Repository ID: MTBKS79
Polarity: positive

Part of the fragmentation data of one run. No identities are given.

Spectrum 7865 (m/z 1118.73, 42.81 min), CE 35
520.41; 633 / 651.19; 681 / 774.31; 482 / 838.60; 1000 / 960.48; 335 / 1007.05; 280
1033.69; 939 / 1054.59; 879 / 1060.52; 391 / 1091.96; 974 / 1100.89; 409 / 1101.91; 939

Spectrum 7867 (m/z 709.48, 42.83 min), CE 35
317.29; 20 / 505.49; 10 / 523.15; 14 / 561.61; 13 / 579.55; 19 / 595.81; 11
597.00; 381 / 597.63; 1000 / 691.37; 19

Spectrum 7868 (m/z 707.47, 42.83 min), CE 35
253.29; 17 / 267.28; 16 / 317.11; 16 / 349.39; 19 / 373.28; 10 / 375.60; 14
381.25; 12 / 387.19; 12 / 427.60; 19 / 429.43; 15 / 459.45; 19 / 469.51; 37
485.60; 12 / 503.53; 24 / 521.66; 25 / 539.45; 66 / 541.10; 12 / 559.54; 14
573.31; 20 / 577.52; 27 / 595.53; 1000 / 609.46; 43 / 613.44; 112 / 689.21; 49

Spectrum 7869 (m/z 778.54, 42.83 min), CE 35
293.34; 50 / 296.80; 21 / 362.98; 134 / 429.22; 151 / 440.25; 102 / 444.18; 81
446.01; 40 / 446.74; 102 / 500.48; 283 / 518.19; 1000 / 518.92; 54 / 593.16; 68
595.45; 211 / 665.76; 34 / 666.38; 127 / 700.43; 150 / 724.29; 41 / 732.82; 97
742.81; 42 / 746.98; 86 / 760.25; 375

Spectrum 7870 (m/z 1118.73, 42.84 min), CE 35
541.39; 1000 / 652.14; 294 / 668.40; 269 / 736.94; 265 / 763.57; 334 / 876.58; 168
888.53; 400 / 968.21; 167 / 1000.62; 351 / 1034.81; 420 / 1091.53; 852

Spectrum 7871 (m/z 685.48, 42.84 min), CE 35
227.09; 46 / 261.48; 270 / 278.98; 266 / 305.25; 49 / 315.62; 134 / 317.32; 159
332.01; 62 / 368.24; 41 / 388.47; 73 / 405.30; 173 / 407.37; 89 / 415.30; 61
425.38; 85 / 428.23; 45 / 429.29; 101 / 440.24; 110 / 441.15; 181 / 463.89; 188
499.48; 102 / 517.27; 82 / 544.23; 70 / 547.19; 163 / 573.60; 1000 / 587.28; 625
587.88; 227 / 595.36; 205 / 597.58; 37 / 605.49; 618 / 606.35; 323 / 625.76; 90
640.65; 82 / 642.85; 127 / 666.67; 242 / 667.29; 109

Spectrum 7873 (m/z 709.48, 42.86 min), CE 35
317.09; 10 / 561.26; 11 / 579.20; 18 / 597.39; 1000 / 691.44; 28

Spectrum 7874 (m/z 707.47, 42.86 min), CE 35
317.38; 17 / 337.55; 10 / 369.40; 15 / 415.33; 11 / 421.43; 14 / 451.08; 19
469.17; 15 / 503.40; 15 / 521.55; 21 / 539.57; 22 / 559.42; 35 / 573.45; 12
577.51; 53 / 595.50; 1000 / 600.52; 11 / 609.48; 35 / 613.54; 59 / 689.44; 40

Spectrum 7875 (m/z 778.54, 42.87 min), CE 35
298.16; 126 / 329.24; 98 / 335.56; 59 / 444.37; 53 / 485.30; 28 / 500.33; 1000
518.29; 562 / 524.27; 160 / 581.04; 48 / 666.57; 48 / 699.97; 56 / 737.44; 122
760.77; 165 / 768.71; 78

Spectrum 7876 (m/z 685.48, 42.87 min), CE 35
253.29; 46 / 330.53; 22 / 373.00; 41 / 405.22; 53 / 413.39; 51 / 421.32; 50
429.26; 39 / 431.03; 19 / 439.24; 45 / 447.34; 86 / 448.35; 55 / 451.37; 74
460.19; 18 / 472.14; 24 / 473.19; 171 / 512.90; 39 / 527.00; 35 / 537.47; 97
544.54; 54 / 549.30; 56 / 572.58; 57 / 573.33; 1000 / 587.62; 182 / 605.67; 24
626.45; 62 / 640.27; 50 / 641.27; 166 / 649.52; 64 / 653.49; 28 / 654.62; 56
657.56; 90 / 667.14; 110

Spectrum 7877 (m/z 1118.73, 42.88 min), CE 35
366.97; 480 / 491.54; 394 / 736.47; 129 / 857.15; 685 / 863.84; 235 / 948.42; 374
1009.53; 394 / 1074.50; 198 / 1089.62; 371 / 1090.82; 1000 / 1091.67; 508

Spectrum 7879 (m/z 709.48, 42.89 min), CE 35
317.24; 14 / 523.53; 13 / 541.55; 10 / 561.32; 13 / 579.60; 16 / 596.58; 143
597.46; 1000 / 611.47; 15 / 691.50; 24

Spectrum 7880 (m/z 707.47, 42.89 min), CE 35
305.25; 11 / 391.10; 15 / 489.20; 11 / 503.47; 36 / 511.35; 15 / 521.44; 35
525.66; 12 / 539.41; 19 / 577.44; 25 / 595.47; 1000 / 609.44; 18 / 613.51; 48
671.39; 11 / 689.42; 12

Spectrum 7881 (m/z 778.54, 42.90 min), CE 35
232.97; 46 / 284.04; 17 / 314.20; 85 / 348.39; 90 / 357.30; 109 / 424.54; 44
441.46; 44 / 455.46; 37 / 500.36; 1000 / 504.83; 183 / 518.31; 423 / 520.44; 34
524.63; 75 / 535.67; 55 / 575.27; 61 / 589.50; 71 / 595.69; 187 / 597.26; 21
631.30; 66 / 648.88; 29 / 665.64; 134 / 666.39; 115 / 667.06; 50 / 707.34; 129
717.60; 32 / 740.01; 62 / 760.39; 334

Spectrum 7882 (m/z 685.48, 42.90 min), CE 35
225.43; 45 / 261.30; 140 / 263.53; 50 / 279.38; 252 / 299.33; 75 / 317.19; 175
333.09; 20 / 350.95; 47 / 354.82; 53 / 357.22; 195 / 365.60; 42 / 373.14; 105
403.45; 36 / 406.96; 44 / 410.15; 53 / 415.44; 130 / 423.53; 173 / 425.07; 31
426.36; 195 / 429.11; 224 / 430.35; 34 / 432.02; 102 / 447.21; 127 / 503.39; 61
569.57; 43 / 573.33; 367 / 578.29; 80 / 587.65; 1000 / 605.73; 130 / 625.60; 260
626.50; 50 / 627.96; 97 / 648.80; 94 / 656.95; 313 / 667.40; 104 / 668.63; 281

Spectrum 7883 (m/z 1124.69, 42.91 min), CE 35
863.51; 19 / 864.53; 26 / 882.43; 11 / 898.45; 19 / 899.64; 15 / 948.63; 18
949.66; 10 / 994.53; 67 / 995.65; 73 / 1037.69; 31 / 1038.70; 38 / 1061.61; 11
1062.66; 18 / 1065.63; 883 / 1066.62; 1000 / 1067.71; 12 / 1095.66; 27 / 1096.73; 39
1105.71; 196 / 1106.64; 253

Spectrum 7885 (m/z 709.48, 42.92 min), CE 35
317.31; 14 / 579.42; 20 / 597.43; 1000 / 691.39; 17

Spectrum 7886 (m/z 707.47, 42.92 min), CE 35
241.28; 10 / 317.19; 12 / 355.32; 11 / 539.47; 32 / 559.47; 18 / 577.47; 37
595.45; 1000 / 613.44; 74 / 685.07; 12 / 689.26; 32

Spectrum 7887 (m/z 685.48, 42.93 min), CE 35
232.30; 49 / 243.41; 167 / 259.23; 127 / 261.32; 375 / 279.22; 228 / 415.08; 74
427.20; 59 / 429.21; 152 / 447.15; 258 / 456.83; 74 / 465.52; 93 / 473.65; 148
510.43; 98 / 512.02; 147 / 541.76; 243 / 565.00; 360 / 572.52; 152 / 573.52; 1000
587.53; 568 / 598.78; 165 / 605.81; 113 / 621.98; 190 / 626.58; 206 / 655.50; 40
666.38; 131 / 667.16; 162 / 668.44; 166 / 670.84; 83

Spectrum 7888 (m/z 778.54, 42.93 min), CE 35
274.22; 113 / 344.00; 125 / 387.33; 25 / 444.39; 299 / 453.43; 48 / 473.28; 30
500.24; 828 / 518.45; 1000 / 519.52; 26 / 539.18; 57 / 549.62; 214 / 554.42; 181
575.55; 113 / 582.30; 93 / 592.31; 41 / 595.41; 191 / 611.50; 50 / 647.44; 32
657.53; 82 / 665.48; 224 / 666.53; 100 / 672.34; 25 / 673.33; 66 / 719.43; 166
760.61; 175

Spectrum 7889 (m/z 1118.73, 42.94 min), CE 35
447.44; 404 / 524.50; 264 / 603.25; 444 / 787.57; 115 / 863.64; 71 / 908.71; 583
987.62; 80 / 1005.13; 755 / 1086.40; 1000 / 1088.26; 175 / 1091.95; 196 / 1100.38; 336

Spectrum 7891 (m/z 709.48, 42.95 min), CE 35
317.29; 21 / 523.56; 11 / 579.44; 19 / 596.80; 139 / 597.49; 1000 / 611.56; 11
691.51; 35

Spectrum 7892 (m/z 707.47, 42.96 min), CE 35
213.29; 16 / 337.10; 11 / 339.12; 16 / 347.19; 11 / 351.53; 11 / 359.46; 17
371.32; 11 / 375.07; 17 / 379.48; 14 / 423.39; 23 / 443.33; 12 / 447.08; 15
451.35; 25 / 460.51; 13 / 461.76; 24 / 469.32; 21 / 473.32; 14 / 493.48; 11
503.47; 15 / 513.50; 12 / 517.61; 11 / 521.28; 65 / 525.19; 15 / 535.25; 22
539.57; 38 / 559.31; 14 / 577.56; 27 / 595.46; 1000 / 609.57; 25 / 613.60; 87
671.60; 15 / 675.86; 16 / 689.02; 13

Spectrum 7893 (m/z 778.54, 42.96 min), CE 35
233.94; 56 / 251.59; 46 / 282.75; 124 / 299.30; 54 / 302.44; 51 / 305.28; 123
351.11; 23 / 361.35; 35 / 387.11; 66 / 500.31; 1000 / 518.33; 97 / 520.31; 43
535.45; 84 / 549.72; 70 / 573.46; 59 / 588.24; 173 / 593.65; 48 / 595.64; 15
610.74; 20 / 643.30; 30 / 659.68; 65 / 662.49; 42 / 665.45; 134 / 666.36; 194
680.65; 92 / 760.68; 68

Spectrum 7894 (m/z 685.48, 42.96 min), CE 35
279.22; 205 / 296.21; 113 / 330.27; 50 / 349.40; 281 / 429.12; 754 / 430.01; 200
447.32; 369 / 448.10; 237 / 451.51; 234 / 473.47; 468 / 569.15; 789 / 573.27; 316
573.91; 358 / 582.40; 194 / 587.58; 1000 / 597.68; 319 / 641.49; 197 / 653.61; 93
657.05; 151 / 658.21; 81 / 667.86; 237 / 670.29; 86

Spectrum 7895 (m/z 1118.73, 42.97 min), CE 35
447.42; 392 / 524.60; 190 / 666.63; 127 / 779.72; 549 / 783.68; 202 / 877.30; 774
890.40; 1000 / 902.51; 761 / 962.53; 763 / 1007.91; 945 / 1008.70; 149 / 1021.62; 625
1089.72; 461 / 1090.38; 302

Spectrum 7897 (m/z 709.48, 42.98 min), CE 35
505.43; 11 / 579.40; 18 / 595.48; 15 / 597.43; 1000 / 691.45; 30

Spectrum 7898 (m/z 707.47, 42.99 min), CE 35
337.29; 10 / 411.05; 13 / 503.50; 20 / 521.44; 35 / 539.60; 10 / 573.59; 12
577.45; 33 / 595.50; 1000 / 609.49; 24 / 613.51; 76 / 675.36; 19 / 689.32; 14

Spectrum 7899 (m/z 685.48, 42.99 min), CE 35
211.24; 146 / 215.42; 270 / 219.75; 168 / 247.31; 153 / 275.31; 858 / 279.04; 115
315.17; 131 / 319.39; 95 / 351.20; 363 / 392.46; 361 / 403.39; 67 / 405.24; 177
428.23; 66 / 429.23; 680 / 473.30; 146 / 480.92; 271 / 509.12; 66 / 516.91; 317
536.29; 173 / 568.44; 217 / 573.32; 1000 / 587.34; 932 / 591.67; 330 / 605.44; 565
667.52; 146

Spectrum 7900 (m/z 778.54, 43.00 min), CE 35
251.13; 132 / 281.05; 169 / 283.41; 57 / 317.36; 61 / 348.07; 57 / 368.61; 178
369.44; 87 / 387.31; 168 / 388.50; 64 / 390.98; 145 / 441.35; 94 / 446.08; 85
459.26; 72 / 500.44; 1000 / 505.27; 71 / 518.23; 225 / 521.76; 256 / 543.31; 41
557.37; 145 / 595.65; 76 / 597.39; 97 / 617.26; 110 / 647.32; 89 / 665.63; 153
666.48; 140 / 695.87; 225 / 700.54; 52 / 720.33; 78 / 742.34; 161 / 760.25; 518

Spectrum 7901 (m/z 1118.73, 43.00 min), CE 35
662.49; 141 / 750.55; 148 / 789.87; 286 / 846.66; 77 / 879.25; 77 / 891.61; 175
912.66; 148 / 1006.97; 77 / 1013.54; 99 / 1021.65; 237 / 1023.71; 322 / 1074.50; 141
1075.92; 289 / 1091.50; 1000 / 1100.37; 128

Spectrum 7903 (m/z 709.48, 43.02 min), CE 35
317.37; 12 / 505.48; 10 / 561.55; 12 / 579.43; 18 / 596.56; 141 / 597.47; 1000
611.38; 13 / 691.44; 19

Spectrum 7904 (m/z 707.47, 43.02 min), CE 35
301.37; 14 / 317.34; 17 / 351.25; 18 / 381.37; 16 / 391.30; 16 / 392.27; 27
397.63; 11 / 403.22; 12 / 411.33; 22 / 437.23; 26 / 469.35; 15 / 480.08; 25
485.52; 29 / 487.35; 32 / 513.74; 13 / 519.75; 11 / 521.34; 57 / 525.59; 13
530.76; 15 / 535.40; 18 / 539.42; 38 / 541.48; 35 / 545.55; 13 / 559.66; 14
573.63; 12 / 577.61; 57 / 591.64; 15 / 595.52; 1000 / 609.51; 52 / 613.36; 74
616.44; 34 / 627.41; 21 / 657.37; 10 / 689.46; 71 / 690.49; 41

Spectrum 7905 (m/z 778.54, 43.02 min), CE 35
234.26; 49 / 252.78; 51 / 264.92; 75 / 281.04; 126 / 282.19; 90 / 319.30; 97
331.31; 83 / 337.36; 30 / 368.45; 88 / 498.13; 32 / 500.26; 1000 / 518.26; 458
521.09; 27 / 553.51; 422 / 561.36; 39 / 579.76; 49 / 585.41; 42 / 595.51; 175
599.46; 125 / 602.13; 91 / 616.62; 78 / 648.98; 28 / 665.47; 453 / 666.36; 243
674.12; 58 / 680.35; 66 / 700.20; 320 / 718.18; 44 / 747.92; 74 / 760.16; 282

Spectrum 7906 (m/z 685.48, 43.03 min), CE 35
204.32; 144 / 210.48; 85 / 225.05; 74 / 255.24; 26 / 261.55; 57 / 279.16; 87
291.55; 31 / 295.56; 37 / 313.23; 76 / 332.46; 34 / 342.27; 54 / 349.20; 161
381.92; 94 / 407.28; 39 / 414.77; 312 / 426.34; 71 / 427.15; 26 / 429.29; 418
445.58; 88 / 573.46; 1000 / 586.99; 219 / 587.69; 51 / 610.89; 179 / 628.42; 72
638.57; 66 / 644.69; 65 / 667.30; 156

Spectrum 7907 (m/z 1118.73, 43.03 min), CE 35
339.12; 156 / 358.45; 138 / 558.39; 159 / 599.46; 358 / 732.80; 219 / 783.55; 481
790.87; 127 / 865.76; 1000 / 961.58; 322 / 962.42; 934 / 1005.37; 398 / 1008.53; 177
1075.50; 995 / 1088.98; 396 / 1091.57; 953

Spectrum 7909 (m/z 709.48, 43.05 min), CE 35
317.33; 10 / 523.45; 12 / 579.46; 15 / 596.58; 168 / 597.54; 1000 / 611.58; 16
691.41; 28

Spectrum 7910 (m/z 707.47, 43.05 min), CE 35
317.44; 14 / 503.54; 13 / 519.44; 17 / 521.39; 43 / 539.68; 15 / 559.39; 12
577.60; 29 / 595.41; 1000 / 596.13; 11 / 613.39; 46 / 675.32; 28 / 689.22; 43

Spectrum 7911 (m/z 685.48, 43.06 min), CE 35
211.33; 130 / 225.76; 123 / 259.29; 78 / 261.45; 634 / 277.48; 116 / 289.25; 174
317.68; 408 / 320.00; 212 / 335.47; 416 / 362.93; 429 / 372.82; 188 / 405.38; 249
415.57; 230 / 425.36; 193 / 429.08; 172 / 498.21; 103 / 528.83; 78 / 541.38; 140
553.62; 97 / 556.09; 188 / 573.79; 749 / 583.53; 78 / 587.51; 490 / 601.42; 71
626.50; 588 / 654.24; 383 / 667.34; 1000 / 668.78; 583

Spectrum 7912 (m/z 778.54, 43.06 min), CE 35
282.11; 25 / 313.37; 72 / 315.21; 63 / 326.28; 66 / 341.17; 85 / 341.80; 76
355.44; 74 / 371.07; 114 / 371.96; 142 / 428.79; 28 / 446.44; 195 / 455.22; 168
463.21; 98 / 471.07; 81 / 472.47; 192 / 500.25; 923 / 502.26; 99 / 503.00; 47
518.41; 1000 / 533.20; 120 / 554.15; 469 / 572.27; 168 / 575.76; 52 / 592.04; 82
599.43; 47 / 607.40; 90 / 621.14; 76 / 622.44; 80 / 636.96; 170 / 638.31; 55
657.58; 91 / 665.31; 295 / 666.35; 282 / 698.39; 191 / 714.16; 137 / 734.37; 208
